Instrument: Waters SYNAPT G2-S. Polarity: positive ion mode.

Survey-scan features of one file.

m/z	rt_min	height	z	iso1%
107.085	6.15	2.2e3	-	-
300.216	6.21	2.4e5	-	-
457.201	6.21	4.6e4	-	-
223.168	6.21	7.3e3	-	-
237.109	6.21	6.0e3	-	-
237.147	6.21	4.6e3	-	-
302.220	6.21	4.6e3	-	-
261.147	6.21	3.6e3	-	-
151.111	6.21	3.5e3	-	-
281.171	6.21	2.8e3	-	-
263.125	6.21	2.3e3	-	-
219.137	6.21	2.2e3	-	-
187.147	6.21	2.2e3	-	-
449.174	6.21	2.2e3	-	-
161.095	6.21	2.1e3	-	-
411.160	6.27	9.2e3	-	-
205.158	6.27	4.2e3	-	-
297.166	6.27	3.4e3	-	-
235.130	6.27	3.0e3	-	-
437.176	6.27	2.9e3	-	-
259.092	6.27	2.6e3	-	-
409.144	6.27	2.6e3	-	-
310.200	6.35	3.5e6	1	17
251.127	6.35	6.9e4	1	13
165.090	6.35	2.5e4	-	-
121.101	6.35	1.7e4	-	-
358.257	6.35	1.4e4	-	-
149.096	6.35	1.4e4	-	-
505.237	6.35	1.2e4	-	-
447.234	6.35	1.2e4	-	-
273.108	6.35	1.1e4	-	-
332.182	6.35	9.9e3	-	-
253.194	6.35	9.9e3	-	-
490.261	6.35	7.4e3	-	-
535.247	6.35	5.5e3	-	-
133.101	6.35	4.2e3	-	-
144.101	6.35	3.9e3	-	-
137.095	6.35	3.8e3	-	-
365.118	6.35	3.7e3	-	-
245.152	6.35	3.6e3	-	-
259.132	6.35	3.0e3	-	-
189.090	6.35	2.1e3	-	-
493.165	6.35	2.0e3	-	-
233.116	6.35	1.9e3	-	-
201.054	6.41	7.4e3	-	-
204.085	6.41	7.2e3	-	-
354.225	6.41	6.7e3	-	-
289.215	6.41	5.7e3	-	-
336.215	6.49	7.1e4	-	-
287.199	6.49	4.9e4	-	-
549.263	6.49	1.6e4	-	-
413.175	6.49	9.4e3	-	-
267.120	6.49	3.0e3	-	-
191.105	6.49	2.4e3	-	-
297.219	6.49	2.2e3	-	-
481.201	6.49	2.1e3	-	-
180.101	6.49	2.0e3	-	-
247.168	6.49	2.0e3	-	-
356.241	6.55	9.0e4	1	18
429.113	6.55	7.5e4	-	-
185.095	6.55	3.9e4	-	-
529.258	6.55	8.0e3	-	-
439.191	6.55	5.7e3	-	-
274.142	6.55	5.5e3	-	-
400.266	6.55	4.9e3	-	-
265.140	6.55	3.8e3	-	-
153.068	6.55	2.3e3	-	-
152.062	6.55	2.2e3	-	-
172.975	6.55	2.1e3	-	-
177.090	6.55	2.0e3	-	-
312.215	6.63	3.7e5	1	15
253.142	6.63	1.2e4	-	-
451.190	6.63	6.3e3	-	-
163.075	6.63	2.6e3	-	-
450.212	6.63	2.2e3	-	-
344.241	6.69	1.2e4	-	-
204.086	6.69	1.2e4	1	15
138.054	6.69	8.7e3	-	-
360.272	6.69	7.4e3	-	-
367.133	6.69	6.8e3	-	-
476.188	6.69	5.7e3	-	-
295.150	6.69	4.2e3	-	-
279.156	6.69	3.9e3	-	-
437.211	6.69	3.8e3	-	-
314.231	6.75	8.1e5	1	15
355.261	6.75	3.2e5	-	-
373.271	6.75	6.3e4	-	-
255.158	6.75	2.9e4	-	-
213.145	6.75	2.0e4	-	-
337.251	6.75	1.7e4	-	-
277.140	6.75	5.1e3	-	-
149.096	6.75	5.0e3	-	-
213.164	6.75	3.8e3	-	-
153.127	6.75	3.6e3	-	-
453.206	6.75	3.0e3	-	-
241.195	6.75	2.9e3	-	-
145.101	6.75	2.2e3	-	-
358.257	6.83	1.1e5	1	19
219.173	6.83	2.1e4	-	-
357.276	6.83	1.4e4	1	27
165.090	6.83	1.0e4	-	-
319.189	6.83	8.8e3	-	-
391.133	6.83	8.7e3	-	-
412.282	6.83	7.9e3	-	-
591.309	6.83	7.5e3	-	-
301.179	6.83	4.2e3	-	-
359.182	6.83	2.2e3	-	-
321.166	6.83	2.1e3	-	-
147.116	6.83	2.0e3	-	-
257.225	6.89	3.4e4	-	-
441.206	6.89	1.2e4	-	-
275.127	6.89	6.6e3	-	-
382.256	6.89	4.6e3	-	-
161.132	6.89	3.9e3	-	-
413.263	6.89	2.1e3	1	36
303.194	6.89	2.1e3	-	-
189.163	6.89	1.9e3	-	-
323.181	6.89	1.9e3	-	-
209.116	6.97	1.2e5	-	-
415.191	6.97	5.5e4	-	-
414.298	6.97	1.8e4	1	29
261.108	6.97	1.3e4	1	14
369.150	6.97	1.2e4	1	16
251.126	6.97	1.1e4	-	-
485.232	6.97	4.4e3	-	-
533.230	6.97	3.3e3	-	-
328.246	7.03	6.9e4	-	-
255.209	7.03	2.9e4	-	-
340.246	7.03	5.4e3	-	-
413.176	7.03	4.0e3	-	-
199.147	7.03	2.3e3	-	-
393.150	7.03	2.3e3	-	-
215.179	7.03	2.3e3	-	-
163.148	7.11	3.0e3	-	-
204.086	7.11	2.3e3	-	-
384.272	7.16	1.2e4	-	-
343.263	7.16	4.4e3	-	-
355.261	7.22	2.7e4	1	27
342.262	7.30	8.4e3	-	-
513.263	7.30	6.0e3	-	-
443.222	7.30	5.0e3	-	-
271.187	7.36	6.9e3	-	-
591.309	7.36	2.7e3	-	-
288.288	7.44	9.8e4	-	-
416.314	7.44	8.5e3	-	-
245.077	7.49	7.4e3	-	-
214.252	7.49	4.4e3	-	-
299.124	7.49	2.8e3	-	-
230.246	7.49	2.3e3	-	-
209.116	7.63	4.3e4	-	-
329.171	7.63	2.1e3	-	-
398.239	7.69	1.3e5	-	-
316.319	7.77	3.6e3	-	-
329.229	7.77	3.2e3	-	-
350.252	7.77	2.9e3	-	-
242.283	7.82	7.6e3	-	-
268.262	7.90	1.9e4	-	-
115.964	7.90	3.3e3	-	-
285.202	7.96	1.4e4	-	-
258.278	7.96	5.0e3	-	-
307.186	8.04	2.5e3	-	-
337.233	8.04	2.1e3	-	-
359.238	8.15	3.7e4	-	-
241.176	8.23	1.1e4	-	-
332.329	8.29	3.8e4	-	-
139.988	8.37	7.4e3	1	9
289.152	8.42	2.7e3	-	-
100.957	8.50	3.8e3	-	-
318.239	8.50	2.2e3	-	-
124.964	8.56	2.4e3	-	-
365.134	8.62	5.8e4	1	18
141.983	8.62	3.2e3	-	-
335.217	8.62	2.2e3	-	-
335.124	8.70	2.3e5	-	-
610.353	8.70	1.5e4	-	-
600.668	8.70	1.1e4	-	-
579.349	8.70	7.7e3	-	-
149.023	8.70	4.9e3	-	-
571.318	8.70	4.4e3	3	61
313.233	8.70	3.6e3	-	-
654.380	8.70	2.2e3	-	-
749.443	8.76	2.2e4	-	-
771.957	8.76	1.9e4	-	-
727.429	8.76	1.6e4	-	-
551.320	8.76	1.5e4	-	-
527.290	8.76	1.4e4	-	-
512.616	8.76	9.2e3	-	-
565.992	8.76	8.1e3	3	91
705.415	8.76	7.2e3	2	98
564.340	8.76	5.0e3	-	-
713.906	8.76	2.8e3	-	-
277.212	8.76	2.4e3	-	-
639.378	8.83	2.7e4	-	-
661.390	8.83	1.7e4	-	-
683.403	8.83	8.0e3	-	-
669.378	8.83	7.9e3	-	-
573.339	8.83	7.4e3	1	22
301.140	8.83	6.2e3	-	-
680.925	8.83	5.1e3	-	-
529.313	8.89	1.6e4	-	-
